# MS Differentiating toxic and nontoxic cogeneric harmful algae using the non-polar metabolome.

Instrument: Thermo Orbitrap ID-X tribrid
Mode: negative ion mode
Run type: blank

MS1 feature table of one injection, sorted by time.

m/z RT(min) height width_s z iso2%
388.943 0.79 8.1e4 8 - -
260.947 0.79 7.0e4 5 - -
178.815 0.79 6.6e4 4 - -
949.671 0.81 9.0e4 7 1 -
187.083 0.81 7.1e4 11 - -
197.951 0.83 9.2e4 6 - -
207.949 0.83 8.4e4 9 - -
278.908 0.83 7.8e4 4 - -
375.250 0.83 4.1e4 5 - -
431.158 0.85 6.6e4 6 - -
156.866 0.85 5.6e4 4 - -
176.817 0.85 9.4e4 6 - -
362.940 0.85 6.1e4 3 - -
204.792 0.85 5.5e4 6 - -
241.759 0.85 4.4e4 9 - -
206.790 0.85 4.4e4 7 - -
212.911 0.86 8.9e4 6 - -
174.839 0.86 7.9e4 4 - -
239.761 0.86 7.2e4 5 - -
211.098 0.86 7.2e4 7 - -
172.842 0.86 7.1e4 2 - -
154.869 0.86 6.4e4 6 - -
203.799 0.86 6.3e4 5 - -
279.904 0.86 5.9e4 6 - -
180.812 0.86 5.0e4 3 - -
187.098 0.86 4.7e4 6 - -
233.882 0.86 4.5e4 4 - -
385.152 0.87 7.9e4 6 1 -
161.850 0.87 7.9e4 13 - -
277.822 0.87 7.6e4 3 - -
339.153 0.87 7.0e4 3 - -
243.756 0.87 6.5e4 5 - -
283.856 0.87 6.3e4 4 - -
166.835 0.87 5.4e4 4 - -
292.120 0.87 5.3e4 4 - -
203.005 0.87 5.3e4 7 - -
579.221 0.87 4.8e4 7 - -
166.836 0.87 4.5e4 6 - -
291.885 0.87 4.2e4 4 - -
261.138 0.88 1.2e5 6 - -
388.952 0.88 1.0e5 2 - -
390.949 0.88 9.0e4 2 - -
159.860 0.88 8.9e4 14 - -
219.892 0.88 7.4e4 6 - -
221.889 0.88 7.3e4 6 - -
203.844 0.88 7.1e4 7 - -
309.880 0.88 7.1e4 6 - -
207.790 0.88 6.9e4 5 - -
213.889 0.88 6.1e4 4 - -
209.788 0.88 5.4e4 3 - -
285.853 0.88 4.9e4 3 - -
289.906 0.88 4.4e4 4 - -
215.886 0.88 4.1e4 4 - -
171.831 0.89 7.7e4 5 - -
171.947 0.89 6.4e4 5 - -
189.008 0.89 6.2e4 17 - -
421.129 0.89 5.9e4 7 - -
365.904 0.89 5.1e4 4 - -
367.901 0.89 4.8e4 4 - -
211.831 0.89 4.3e4 11 - -
221.843 0.90 1.2e5 3 - -
171.832 0.90 1.1e5 7 - -
246.960 0.90 7.0e4 19 - -
176.826 0.90 6.3e4 3 - -
169.831 0.90 5.4e4 5 - -
441.902 0.90 5.0e4 3 - -
229.921 0.90 4.2e4 13 - -
403.018 0.91 4.1e4 4 - -
263.878 0.92 9.0e4 4 - -
331.122 0.92 6.2e4 5 - -
401.972 0.92 4.5e4 6 - -
346.007 0.93 6.9e4 6 - -
408.007 0.93 4.1e4 6 - -
193.927 0.93 4.1e4 25 - -
385.954 0.94 8.0e4 6 - -
580.087 0.94 5.3e4 4 - -
383.920 0.96 5.5e4 4 - -
402.917 0.97 6.9e4 16 1 -
400.979 0.97 4.7e4 3 - -
194.989 0.97 4.1e4 6 - -
297.878 0.98 5.8e4 12 - -
221.118 0.98 4.8e4 5 - -
225.898 0.99 6.1e4 10 - -
261.893 0.99 4.6e4 10 - -
253.145 0.99 7.3e4 7 - -
176.826 0.99 6.9e4 6 - -
397.112 0.99 5.5e4 6 - -
170.871 0.99 5.0e4 10 - -
307.907 0.99 4.9e4 20 - -
158.846 1.01 1.1e5 3 - -
467.858 1.01 1.1e5 7 - -
239.761 1.01 9.8e4 3 - -
349.944 1.01 9.2e4 13 - -
343.910 1.01 8.9e4 2 - -
243.756 1.01 7.2e4 2 - -
367.918 1.01 7.1e4 3 - -
465.861 1.01 6.8e4 5 - -
351.941 1.01 6.0e4 13 - -
374.953 1.01 5.2e4 5 - -
161.842 1.01 4.8e4 2 - -
173.831 1.01 4.4e4 10 - -
439.923 1.01 4.4e4 7 - -
231.932 1.01 4.2e4 4 - -
469.855 1.02 8.2e4 3 - -
301.863 1.02 7.2e4 14 - -
253.827 1.02 5.2e4 4 - -
205.841 1.02 4.6e4 13 - -
418.974 1.03 1.1e5 5 - -
383.982 1.03 6.4e4 7 - -
265.851 1.04 5.6e4 10 - -
180.066 1.04 5.2e4 6 - -
321.982 1.05 5.4e4 7 - -
374.245 1.08 5.2e4 7 - -
321.814 1.09 4.1e4 12 - -
275.825 1.10 7.3e4 2 - -
273.828 1.10 6.7e4 3 - -
241.758 1.10 4.9e4 3 - -
243.756 1.10 4.6e4 3 - -
294.179 1.10 4.4e4 8 - -
432.935 1.10 4.1e4 6 - -
203.799 1.10 4.1e4 3 - -
574.038 1.11 1.1e5 16 1 -
239.761 1.11 6.4e4 3 - -
546.022 1.12 7.3e4 8 - -
548.019 1.12 6.9e4 8 1 31
423.152 1.12 5.9e4 10 - -
407.169 1.12 4.5e4 4 - -
171.834 1.13 9.4e4 10 - -
239.129 1.15 8.6e4 8 - -
529.258 1.15 6.9e4 4 1 -
195.139 1.16 4.8e4 6 - -
242.083 1.17 1.0e5 7 1 -
173.831 1.17 9.8e4 35 - -
510.044 1.17 4.3e4 7 - -
295.155 1.19 7.0e4 8 - -
199.851 1.21 5.0e4 8 - -
263.166 1.23 7.0e4 8 - -
182.988 1.23 6.2e4 16 - -
194.082 1.23 5.3e4 8 - -
576.035 1.26 1.1e5 17 1 -
454.041 1.26 9.4e4 9 1 67
538.063 1.26 5.2e4 11 - -
368.999 1.26 4.2e4 5 - -
448.006 1.26 4.0e4 4 - -
447.973 1.27 6.5e4 9 - -
448.225 1.27 5.4e4 6 - -
175.828 1.27 4.1e4 23 - -
276.023 1.28 5.7e4 6 - -
396.001 1.28 5.5e4 9 - -
160.976 1.28 4.4e4 4 - -
309.153 1.29 6.2e4 11 - -
462.240 1.29 9.4e4 6 1 -
178.865 1.30 8.6e4 30 - -
401.005 1.30 4.4e4 13 - -
286.052 1.31 9.0e4 6 - -
562.956 1.31 7.0e4 6 - -
180.862 1.33 9.7e4 32 - -
458.001 1.34 6.5e4 8 - -
411.133 1.34 4.4e4 10 - -
293.140 1.34 4.2e4 7 - -
339.008 1.34 4.2e4 18 - -
365.140 1.35 5.7e4 10 - -
182.988 1.37 6.8e4 3 - -
351.008 1.39 4.1e4 8 - -
465.215 1.40 5.5e4 6 - -
343.156 1.41 5.3e4 8 - -
199.851 1.42 1.1e5 11 - -
395.223 1.43 9.1e4 10 1 -
384.182 1.43 1.1e5 4 - -
324.758 1.43 7.3e4 23 - -
241.914 1.43 5.9e4 15 - -
323.168 1.44 8.3e4 12 - -
290.039 1.47 5.0e4 6 - -
319.817 1.47 4.8e4 11 - -
326.754 1.48 8.0e4 11 - -
592.264 1.48 5.2e4 7 - -
231.885 1.48 4.5e4 13 - -
356.998 1.48 4.5e4 16 - -
587.344 1.49 4.5e4 6 - -
339.007 1.49 4.4e4 7 - -
173.436 1.49 4.4e4 6 - -
279.164 1.50 7.2e4 8 - -
182.988 1.50 4.8e4 6 - -
351.008 1.50 4.5e4 7 - -
432.992 1.50 4.4e4 9 - -
300.067 1.51 1.0e5 6 - -
612.953 1.51 7.3e4 5 - -
295.170 1.51 6.0e4 7 - -
416.321 1.51 4.8e4 7 - -
319.762 1.51 4.4e4 31 - -
567.007 1.52 4.6e4 12 - -
701.589 1.52 4.3e4 6 - -
485.005 1.53 5.9e4 8 - -
197.852 1.53 5.6e4 11 - -
493.137 1.53 4.4e4 9 - -
663.642 1.54 5.8e4 7 - -
425.149 1.55 8.6e4 8 - -
312.168 1.55 8.4e4 8 - -
173.435 1.55 5.8e4 22 - -
827.593 1.55 5.0e4 5 - -
